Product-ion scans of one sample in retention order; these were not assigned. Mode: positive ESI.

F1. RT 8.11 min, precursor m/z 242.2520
200.110|10000, 224.142|9255, 57.071|7607, 213.163|5130, 187.156|4857, 207.077|4675, 208.111|4491, 186.096|4125, 98.989|4032, 159.122|4032, 200.117|3940, 105.033|3482, 171.089|2750, 103.049|2565, 114.131|2475, 127.074|2475, 154.085|2382, 186.127|2382, 137.022|2292, 198.087|2199, 226.125|2199, 169.104|2109

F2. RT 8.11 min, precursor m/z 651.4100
615.469|10000, 557.350|4451, 523.122|3869, 439.045|3066, 434.757|2992, 592.327|2992, 99.997|2627, 569.255|2627, 296.094|2482, 358.167|2482, 577.719|2408, 605.040|2189, 430.813|2117, 573.217|2043, 405.091|1971, 367.166|1898, 524.210|1898, 552.182|1898, 607.302|1898, 573.265|1824, 366.741|1752, 99.078|1678

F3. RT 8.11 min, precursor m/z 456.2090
371.182|10000, 191.112|2799, 299.169|2466, 372.197|2266, 375.144|2199, 440.167|2199, 232.980|2066, 366.244|2066, 389.209|1999, 412.194|1999, 89.057|1866, 241.084|1866, 139.139|1799, 247.178|1799, 416.184|1733, 438.213|1733, 370.178|1666, 202.082|1599, 273.145|1599, 281.167|1599, 291.200|1599, 327.186|1599

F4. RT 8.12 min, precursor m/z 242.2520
224.144|10000, 214.119|9747, 186.062|9404, 200.104|9005, 186.093|7978, 105.035|6800, 184.085|5779, 71.086|5098, 123.114|4873, 200.112|4420, 224.135|3891, 137.032|3853, 107.091|3625, 182.115|3625, 207.814|3286, 158.057|3172, 129.071|3059, 106.069|2945, 213.174|2945, 93.058|2833, 233.155|2833, 85.097|2719

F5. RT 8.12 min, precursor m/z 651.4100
100.117|10000, 501.764|9060, 224.176|6894, 623.280|4595, 204.122|4462, 606.207|4462, 438.172|4327, 502.275|4327, 421.210|4055, 435.171|4055, 611.295|4055, 281.158|3920, 634.823|3786, 589.222|3515, 634.334|3515, 470.366|3379, 583.756|3379, 368.241|3244, 552.317|3244, 588.254|3244, 610.271|3244, 266.125|3110

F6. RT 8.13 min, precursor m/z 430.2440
244.146|10000, 144.053|6985, 144.062|3321, 244.160|2437, 282.209|2183, 417.192|843, 145.057|740, 125.075|615, 145.068|604, 366.010|478, 179.027|455, 283.206|455, 395.797|444, 197.140|433, 214.084|433, 148.123|421, 297.049|421

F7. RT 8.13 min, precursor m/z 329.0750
205.118|10000, 177.126|8129, 177.139|7199, 247.214|6446, 205.127|5633, 163.113|5125, 165.141|5058, 220.208|2936, 159.120|2674, 164.124|2674, 136.089|2565, 220.197|2219, 166.145|2187, 247.228|2062, 206.127|2018, 159.127|1998, 121.101|1917, 178.130|1890, 289.163|1837, 80.067|1782, 135.088|1729, 196.132|1729

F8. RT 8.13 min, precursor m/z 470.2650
351.146|10000, 149.021|6526, 297.049|6526, 364.214|5930, 246.159|4322, 429.168|3898, 327.210|3728, 177.110|3559, 242.081|3559, 310.281|2880, 87.049|2541, 344.058|2541, 435.222|2541, 163.047|2373, 125.057|2288, 438.239|2288, 453.206|2288, 207.146|2203, 365.197|2203, 372.062|2203, 269.129|2118, 217.118|2034

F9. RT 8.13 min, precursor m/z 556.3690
175.129|10000, 169.162|8965, 100.117|8262, 79.062|7588, 325.119|7412, 458.201|6035, 117.092|5864, 256.101|5347, 506.250|5347, 516.206|4656, 83.084|4348, 331.187|4312, 357.172|4312, 429.061|4312, 538.327|4138, 115.083|4019, 506.655|3965, 254.124|3794, 303.169|3794, 524.718|3794, 547.673|3794, 556.368|3794

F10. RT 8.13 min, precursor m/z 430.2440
144.057|10000, 244.152|4013, 244.139|2099, 282.207|1476, 313.193|1440, 207.069|992, 390.186|856, 245.150|638, 125.096|611, 394.290|611, 233.123|598, 307.119|598, 145.068|570, 392.163|557, 351.045|516, 149.021|462, 272.912|448, 377.133|435, 307.090|407, 390.218|407

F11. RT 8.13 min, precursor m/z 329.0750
205.123|10000, 177.128|6220, 247.219|5118, 220.210|1956, 191.109|1762, 149.134|1413, 187.116|1317, 165.134|1242, 237.153|1163, 163.112|1134, 178.138|1086, 159.120|940, 206.129|923, 191.099|860, 203.050|789, 149.096|714, 265.146|692, 220.196|600, 203.119|596, 121.109|594, 165.146|556, 159.111|503

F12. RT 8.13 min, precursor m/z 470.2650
420.131|10000, 351.134|7406, 149.021|4573, 265.117|3811, 194.088|3620, 417.792|3620, 221.097|3429, 297.037|3333, 225.115|3238, 336.165|3142, 435.343|2954, 161.137|2763, 233.073|2763, 192.111|2667, 429.266|2667, 281.190|2476, 149.029|2382, 200.019|2382, 271.116|2382, 287.999|2382, 321.964|2382, 70.036|2286

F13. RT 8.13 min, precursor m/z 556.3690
403.254|10000, 397.217|9017, 105.042|8850, 115.073|8033, 349.260|7378, 510.306|6884, 109.073|6228, 274.146|6228, 59.047|5081, 553.356|5081, 101.101|4917, 372.169|4425, 498.235|4425, 146.022|4097, 311.135|4097, 511.242|4097, 80.061|3933, 538.247|3933, 261.148|3770, 322.167|3770, 474.804|3770, 548.782|3770

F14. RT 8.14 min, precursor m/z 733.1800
733.190|10000, 373.352|740, 677.056|623, 233.172|610, 606.386|610, 376.963|545, 519.372|533, 472.170|481, 207.063|454, 691.227|428, 378.242|416, 562.318|377, 285.127|351, 711.271|351, 377.688|338, 549.755|325, 676.468|325, 413.241|312, 574.274|312, 608.710|312, 130.108|299, 265.099|286

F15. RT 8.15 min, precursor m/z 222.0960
165.071|10000, 77.038|5097, 194.204|4519, 207.125|4038, 137.030|3945, 207.110|3681, 203.079|3173, 105.073|2981, 204.091|2789, 153.071|2597, 92.060|2500, 220.101|2500, 111.079|2405, 93.069|2308, 146.097|2308, 207.102|2308, 119.017|2213, 97.061|2116, 162.128|2116, 91.059|2019, 97.968|2019, 155.035|1924

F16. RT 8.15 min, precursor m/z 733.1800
733.170|10000, 265.104|2949, 175.144|2628, 575.498|1763, 175.132|1286, 381.167|1282, 512.073|1058, 491.150|993, 697.269|993, 602.438|961, 627.153|961, 245.137|929, 321.071|897, 524.158|897, 251.149|834, 118.061|801, 233.177|801, 389.219|769, 392.230|769, 543.173|769, 609.180|769, 634.620|769

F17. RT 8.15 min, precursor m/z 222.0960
207.107|10000, 81.075|5009, 93.069|4586, 95.974|3567, 134.109|3567, 97.008|3057, 207.099|3029, 141.073|2889, 135.083|2633, 197.050|2547, 154.966|2293, 205.020|2209, 207.087|2209, 84.019|2123, 91.052|2038, 206.094|2038, 207.072|2038, 79.056|1953, 141.059|1953, 129.068|1784, 134.100|1784, 208.119|1784

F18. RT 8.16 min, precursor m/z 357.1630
191.107|10000, 163.110|7319, 205.126|6611, 177.124|5767, 163.119|4385, 177.134|4214, 121.100|3535, 205.113|2144, 223.133|2063, 192.112|1714, 237.155|1646, 173.099|1608, 279.236|1339, 107.090|1312, 135.121|1312, 164.115|1312, 149.136|1230, 113.022|1205, 145.102|1205, 272.167|1205, 149.142|1167, 276.113|1152

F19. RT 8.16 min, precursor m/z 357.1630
163.113|10000, 205.123|5757, 177.126|3567, 191.109|3335, 259.146|2081, 191.121|1871, 192.112|1709, 93.073|1694, 107.090|1653, 145.098|1571, 317.204|1203, 130.077|1122, 191.102|1095, 276.130|1082, 340.160|1082, 241.198|1021, 219.112|931, 144.999|919, 131.092|884, 177.136|880, 237.149|878, 142.098|857

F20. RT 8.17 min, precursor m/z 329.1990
163.111|10000, 191.103|8884, 163.121|5423, 145.101|3815, 121.100|3298, 107.088|2425, 191.115|2398, 173.069|1908, 116.074|1810, 251.131|1746, 189.104|1713, 130.076|1649, 215.143|1649, 289.170|1577, 219.098|1358, 299.212|1293, 159.121|1261, 165.029|1229, 242.098|1164, 224.144|1132, 241.067|1067, 270.251|1067

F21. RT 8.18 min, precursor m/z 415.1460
375.232|10000, 375.283|9494, 123.126|9163, 313.153|8500, 189.007|7167, 270.160|6831, 358.111|6831, 171.008|5667, 244.170|5667, 236.177|5497, 196.136|5331, 137.060|5166, 296.261|5000, 188.025|4499, 333.208|4499, 107.050|4333, 333.161|4333, 398.247|4333, 218.864|4165, 284.128|4165, 323.193|4165, 281.122|4000

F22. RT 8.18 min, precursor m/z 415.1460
189.018|10000, 375.221|10000, 271.136|9853, 149.102|9712, 233.155|7425, 349.699|5428, 375.203|5365, 225.113|5284, 397.238|5140, 209.090|4856, 125.058|4140, 231.172|4000, 305.177|4000, 323.177|3856, 332.985|3856, 397.207|3856, 407.308|3856, 355.274|3712, 151.146|3570, 226.138|3570, 380.183|3570, 162.128|3428

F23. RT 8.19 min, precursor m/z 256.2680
241.107|10000, 174.091|9243, 238.159|6299, 129.066|5964, 171.106|5714, 119.093|4872, 242.095|4872, 184.115|4736, 198.141|4622, 173.065|3947, 213.110|3947, 211.054|3108, 153.046|3025, 221.097|2941, 109.072|2857, 95.029|2773, 117.076|2773, 96.096|2520, 155.060|2436, 198.057|2436, 157.074|2268, 190.172|2268

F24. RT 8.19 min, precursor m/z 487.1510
100.114|10000, 121.075|6109, 146.066|4366, 389.231|4366, 283.135|3491, 400.199|3491, 447.240|3016, 352.194|2936, 415.228|2777, 330.130|2698, 162.066|2380, 111.115|2222, 344.271|2222, 387.285|2222, 441.276|2222, 106.968|2142, 237.142|2142, 297.075|2142, 153.104|2062, 265.113|2062, 439.282|2062, 414.143|1984

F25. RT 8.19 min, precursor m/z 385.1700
265.145|10000, 100.113|5391, 95.091|4609, 345.261|4521, 153.093|4086, 220.135|4086, 127.079|3566, 112.110|3519, 377.198|3477, 112.116|3436, 121.103|3389, 199.110|3389, 121.065|3304, 317.074|3304, 345.173|3216, 285.031|3042, 171.119|2869, 211.097|2711, 304.164|2695, 139.045|2609, 339.278|2609, 165.054|2521

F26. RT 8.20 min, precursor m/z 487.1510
402.267|10000, 371.232|9490, 175.155|8812, 381.289|8303, 276.162|7457, 188.075|6947, 194.153|6611, 393.106|6437, 405.333|5933, 277.133|4745, 321.217|4745, 245.187|4574, 321.200|4574, 359.145|4574, 447.266|4574, 175.044|4406, 412.186|4406, 415.154|4406, 431.929|4406, 117.042|4236, 132.038|4236, 255.063|4236

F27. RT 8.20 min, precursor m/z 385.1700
265.140|10000, 345.203|6837, 385.173|3715, 344.156|2325, 236.070|2236, 251.153|1974, 145.083|1710, 160.087|1623, 261.236|1578, 142.082|1448, 211.031|1359, 353.156|1316, 105.034|1228, 309.116|1228, 197.090|1140, 326.176|1140, 349.112|1140, 368.182|1140, 159.072|1097, 315.212|1097, 339.134|1097, 108.084|1053

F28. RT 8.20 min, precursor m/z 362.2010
281.146|10000, 316.198|6829, 161.101|3007, 238.129|2927, 300.275|2927, 269.201|2682, 105.039|2520, 290.200|2439, 327.192|2439, 344.247|2439, 269.152|2277, 344.204|2277, 154.085|2195, 171.084|2195, 194.086|2195, 200.065|2114, 235.131|2114, 286.241|1951, 320.085|1951, 192.105|1870, 253.167|1870, 271.014|1870

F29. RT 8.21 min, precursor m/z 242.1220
200.106|10000, 172.073|4484, 201.128|4310, 213.129|3687, 186.099|3359, 212.110|3048, 201.113|3006, 227.132|2552, 227.083|2496, 186.092|2383, 156.091|2270, 212.058|2270, 212.102|2228, 93.066|2212, 161.136|2212, 151.062|1985, 228.148|1929, 72.939|1872, 159.030|1701, 200.166|1701, 171.127|1645, 81.073|1588

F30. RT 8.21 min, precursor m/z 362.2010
155.049|10000, 321.139|6230, 281.147|5797, 211.113|4737, 175.155|4563, 321.212|4122, 148.060|3772, 109.100|3683, 221.138|3596, 335.138|3246, 196.067|3157, 55.056|2631, 184.090|2631, 81.072|2369, 281.131|2369, 281.217|2369, 219.062|2282, 319.169|2282, 225.151|2193, 230.170|2193, 280.214|2193, 125.981|2106

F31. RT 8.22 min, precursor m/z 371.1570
327.192|10000, 330.225|9392, 233.153|7823, 139.114|7222, 325.147|5658, 343.200|5658, 207.181|5538, 371.159|5418, 84.081|5177, 270.274|5057, 335.220|4335, 131.038|3731, 116.071|3250, 248.110|3250, 136.074|3130, 138.058|2889, 213.827|2889, 269.227|2889, 344.194|2769, 195.097|2649, 324.199|2649, 327.170|2649

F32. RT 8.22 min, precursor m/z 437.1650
397.206|10000, 259.184|9377, 175.061|6959, 397.222|6151, 115.020|5850, 352.323|5750, 402.200|4438, 351.185|4335, 192.986|3933, 377.258|3831, 355.128|3630, 192.066|3226, 283.190|3126, 333.140|3126, 280.096|3025, 299.095|2925, 147.002|2722, 333.184|2722, 392.158|2722, 379.009|2621, 419.318|2621, 283.134|2521

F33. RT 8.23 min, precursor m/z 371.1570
161.058|10000, 263.161|7759, 268.263|6183, 343.188|5918, 327.200|5560, 231.031|5394, 329.225|4868, 249.059|3947, 233.220|3683, 312.163|3683, 120.037|3553, 253.144|3553, 327.179|3426, 231.063|3421, 244.172|3421, 244.189|3421, 204.147|3288, 218.192|3288, 319.276|3288, 105.033|3156, 172.224|3156, 225.126|3156

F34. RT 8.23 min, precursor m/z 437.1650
112.110|10000, 279.162|6680, 267.215|5240, 106.077|5110, 303.125|4977, 321.126|4977, 396.188|4586, 210.108|4322, 133.091|4061, 258.109|4061, 391.257|3931, 272.241|3798, 248.156|3667, 354.836|3667, 265.159|3275, 314.163|3275, 322.253|3275, 242.119|3145, 362.091|3013, 142.943|2882, 319.235|2882, 397.151|2882

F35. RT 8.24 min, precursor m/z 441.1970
400.088|10000, 149.063|4250, 249.040|4177, 400.076|3805, 150.062|3289, 372.071|3227, 160.987|3007, 400.239|3007, 249.051|2901, 161.995|2811, 250.044|2666, 401.173|2279, 401.147|1987, 243.154|1939, 395.246|1939, 292.195|1841, 322.187|1696, 343.678|1696, 201.159|1649, 355.084|1649, 206.131|1600, 230.994|1551

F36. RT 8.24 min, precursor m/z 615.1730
337.102|10000, 338.111|2030, 301.079|1053, 387.212|404

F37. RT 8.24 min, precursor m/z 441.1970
400.078|10000, 400.093|6964, 160.992|5274, 372.092|3897, 149.059|3682, 249.039|3572, 250.039|3572, 373.081|3463, 399.073|3301, 401.073|3187, 424.086|3078, 250.064|2748, 161.995|2637, 400.060|2308, 406.300|2308, 372.080|2198, 295.076|2033, 270.251|1979, 134.114|1923, 157.115|1923, 260.093|1923, 292.872|1649

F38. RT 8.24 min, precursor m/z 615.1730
337.102|10000, 337.120|1351, 301.073|1044, 338.113|920, 89.065|473

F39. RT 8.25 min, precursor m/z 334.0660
160.992|10000, 105.034|8247, 149.060|5122, 249.044|1617, 77.040|1511, 116.998|656, 161.998|553, 150.063|468, 106.038|420

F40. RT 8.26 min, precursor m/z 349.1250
313.178|10000, 159.119|1119, 175.150|883, 314.180|632, 105.034|605, 119.087|570, 173.137|528

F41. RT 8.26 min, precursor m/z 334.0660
160.991|10000, 105.033|6440, 149.060|4622, 249.043|967, 117.004|754, 150.061|415

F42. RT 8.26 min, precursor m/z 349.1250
313.178|10000, 159.119|2177, 314.182|1404, 175.153|1257, 303.203|546, 105.036|540, 173.134|536, 145.106|521, 249.044|471, 227.086|433, 175.143|417, 173.143|403

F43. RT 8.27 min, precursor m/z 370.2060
288.161|10000, 160.077|2085, 242.155|1909, 289.161|1199, 120.046|785, 160.069|491, 289.173|401

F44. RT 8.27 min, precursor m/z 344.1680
159.116|10000, 160.120|1428, 175.151|1248, 173.138|789, 255.233|600, 183.122|465, 175.143|441

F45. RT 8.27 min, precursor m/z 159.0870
129.073|10000, 128.063|3767, 115.052|3494, 115.059|2949, 105.071|1713, 117.071|1220, 131.084|1220, 141.067|1167, 130.070|1141, 127.061|955, 142.074|955, 117.079|822, 91.000|743, 157.107|717, 116.058|650, 159.085|583, 67.054|557, 143.085|557, 76.941|531, 91.053|531, 94.071|531, 132.081|531

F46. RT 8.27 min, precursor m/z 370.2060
288.158|10000, 160.075|1925, 242.154|1880, 289.164|1219

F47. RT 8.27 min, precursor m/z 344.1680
159.117|10000, 175.147|2177, 173.134|1583, 255.240|971, 160.120|574, 237.158|550, 199.126|477, 221.147|477, 285.213|429

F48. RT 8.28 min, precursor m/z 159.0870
129.070|10000, 115.061|2993, 105.069|2441, 105.078|1692, 128.059|1549, 131.086|1549, 91.056|1470, 117.073|1365, 130.062|1050, 143.080|997, 77.034|761, 119.091|761, 116.068|630, 127.048|604, 79.055|551, 90.047|551, 130.073|525, 142.078|525, 92.052|499, 115.054|499, 116.061|499, 117.064|499

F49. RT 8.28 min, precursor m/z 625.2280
367.136|10000, 453.175|7220, 281.098|4884, 539.209|4451, 539.231|1977, 368.145|1876, 367.152|1648, 540.210|1581, 454.174|1038, 608.326|711, 584.312|627, 195.057|402

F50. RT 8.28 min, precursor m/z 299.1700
253.192|10000, 155.084|6592, 211.146|4692, 155.091|4619, 197.139|2966, 159.117|2732, 169.103|2246, 197.101|2114, 173.131|2092, 171.128|2004, 254.205|1718, 117.071|1696, 183.116|1608, 197.126|1538, 141.069|1388, 133.103|1256, 201.099|1234, 212.161|1168, 156.085|969, 156.097|969, 105.071|952, 212.101|903

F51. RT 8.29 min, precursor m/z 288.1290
120.050|10000, 160.076|7681, 186.094|2732, 172.076|2715, 120.040|2241, 242.154|1482, 225.016|1332, 173.079|949, 92.057|883, 144.083|883, 196.115|833, 135.123|782, 161.075|766, 214.154|766, 105.039|750, 120.084|633, 136.075|623, 174.128|616, 200.142|616, 201.103|566, 123.079|550, 224.148|504

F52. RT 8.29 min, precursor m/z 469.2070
437.948|10000, 340.225|9659, 217.093|9483, 189.067|9142, 387.225|9142, 342.136|8448, 270.254|7590, 351.164|7590, 381.127|7590, 425.237|7590, 429.196|7243, 429.119|6555, 173.139|6379, 193.126|6379, 239.142|6379, 411.736|6035, 137.035|5864, 389.206|5691, 312.140|5347, 387.206|5347, 451.366|5347, 195.068|5173

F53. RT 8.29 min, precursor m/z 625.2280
367.137|10000, 539.211|5282, 453.174|4803, 281.098|1646, 368.141|708, 540.205|674, 454.178|626, 367.161|496, 382.181|472

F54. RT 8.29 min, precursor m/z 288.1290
160.077|10000, 161.078|3274, 120.042|3103, 186.095|2749, 120.053|1907, 172.074|1737, 189.108|1559, 172.125|1359, 196.121|1180, 224.146|1091, 172.084|1044, 159.088|1002, 243.141|1002, 143.085|980, 91.057|958, 189.095|802, 105.028|735, 148.993|668, 132.076|646, 119.085|623, 172.112|623, 175.124|623

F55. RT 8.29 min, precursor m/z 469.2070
355.193|10000, 428.232|4453, 137.030|3671, 428.297|3515, 231.103|3358, 451.221|2967, 309.968|2889, 159.117|2813, 178.121|2735, 119.079|2500, 98.100|2422, 265.040|2344, 309.137|2344, 425.206|2265, 307.040|2187, 429.016|2187, 122.108|2109, 387.172|2109, 162.087|2031, 167.115|1953, 383.158|1953, 423.348|1953

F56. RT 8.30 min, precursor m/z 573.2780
491.110|10000, 481.090|7320, 350.208|5976, 533.219|3953, 109.112|3905, 367.117|3293, 509.734|3293, 245.042|3172, 332.127|3172, 395.474|3172, 396.076|3172, 300.097|3049, 351.182|3049, 476.231|3049, 516.286|3049, 543.253|3049, 565.555|3049, 265.118|2927, 392.155|2927, 426.154|2927, 533.234|2927, 544.781|2927

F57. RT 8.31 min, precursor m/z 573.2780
229.050|10000, 532.242|6085, 267.138|6015, 555.300|5383, 371.773|4617, 135.108|4547, 517.280|3496, 536.342|2937, 400.415|2308, 514.213|2168, 230.059|1959, 395.073|1889, 298.173|1818, 315.163|1818, 468.267|1818, 177.126|1748, 55.058|1678, 349.183|1678, 471.160|1678, 353.157|1609, 370.175|1609, 124.041|1539

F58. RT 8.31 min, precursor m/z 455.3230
437.352|10000, 437.334|7996, 425.342|7385, 415.192|5221, 175.154|4610, 283.210|4111, 187.148|3746, 437.368|3554, 438.347|3161, 438.360|3060, 420.340|2778, 414.143|2721, 149.133|2667, 109.100|2333, 121.105|2221, 339.091|2221, 419.339|2221, 231.174|2111, 93.078|1999, 159.111|1833, 396.202|1833, 303.212|1722

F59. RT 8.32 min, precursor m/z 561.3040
461.278|10000, 279.301|6877, 520.030|4638, 462.183|4560, 131.097|4479, 323.258|4400, 480.046|3360, 141.106|3198, 466.700|3198, 410.126|3120, 362.669|2879, 500.379|2879, 404.206|2800, 419.136|2800, 504.070|2800, 193.091|2720, 273.120|2720, 434.249|2720, 384.316|2480, 347.146|2319, 383.244|2319, 405.231|2239

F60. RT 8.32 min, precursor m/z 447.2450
447.250|10000, 245.158|5326, 205.079|4440, 267.131|4341, 221.062|4144, 387.313|3946, 360.253|3847, 219.187|3551, 286.220|3551, 301.188|3255, 119.080|2860, 120.088|2860, 281.085|2663, 295.115|2465, 401.262|2465, 143.073|2367, 327.190|2367, 239.947|2269, 159.128|2170, 251.124|2170, 273.944|2170, 375.296|2170

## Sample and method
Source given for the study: cover crops
Preparation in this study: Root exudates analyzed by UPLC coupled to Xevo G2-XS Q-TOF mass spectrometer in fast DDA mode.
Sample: material: root exudate
Project: CoverCrop RootExudates LCMS/MS DDA
MassIVE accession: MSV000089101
